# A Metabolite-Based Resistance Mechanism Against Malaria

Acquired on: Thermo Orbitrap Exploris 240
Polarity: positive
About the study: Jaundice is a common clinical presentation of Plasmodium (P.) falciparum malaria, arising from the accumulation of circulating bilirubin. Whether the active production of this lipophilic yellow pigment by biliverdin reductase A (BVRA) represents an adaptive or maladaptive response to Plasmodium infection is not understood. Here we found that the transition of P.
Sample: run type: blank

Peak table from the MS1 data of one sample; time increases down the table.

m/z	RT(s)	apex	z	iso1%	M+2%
222.112	349	1.7e4	-	-	-
76.075	350	3.3e4	-	-	-
197.128	350	1.1e4	-	-	-
332.317	352	2.1e4	-	-	-
218.978	352	2.0e4	-	-	-
127.072	352	1.3e4	-	-	-
326.879	353	1.5e4	-	-	-
216.981	354	4.8e4	-	-	-
165.131	354	1.4e4	-	-	-
137.046	354	1.1e4	-	-	-
318.191	354	1.0e4	-	-	-
230.247	354	1.0e4	-	-	-
223.217	354	1.0e4	-	-	-
425.287	354	1.0e4	-	-	-
100.967	354	1.0e4	-	-	-
116.082	354	9.9e3	-	-	-
342.211	354	9.7e3	-	-	-
367.817	354	9.7e3	-	-	-
79.989	355	3.1e4	-	-	-
316.211	355	1.3e4	-	-	-
207.159	355	1.2e4	-	-	-
333.299	355	1.1e4	-	-	-
832.238	355	1.1e4	-	-	-
268.175	355	1.0e4	-	-	-
189.052	356	2.7e4	-	-	-
258.170	356	1.1e4	-	-	-
214.143	356	1.0e4	-	-	-
256.227	356	1.0e4	-	-	-
286.248	357	1.3e4	-	-	-
274.164	357	1.2e4	-	-	-
316.851	357	1.1e4	-	-	-
314.268	357	9.6e3	-	-	-
324.882	357	3.8e4	-	-	-
299.182	357	1.4e4	-	-	-
127.123	357	1.3e4	-	-	-
208.860	357	1.1e4	-	-	-
325.881	358	1.9e4	-	-	-
314.854	358	1.1e4	-	-	-
187.931	358	1.0e4	-	-	-
313.856	358	9.9e3	-	-	-
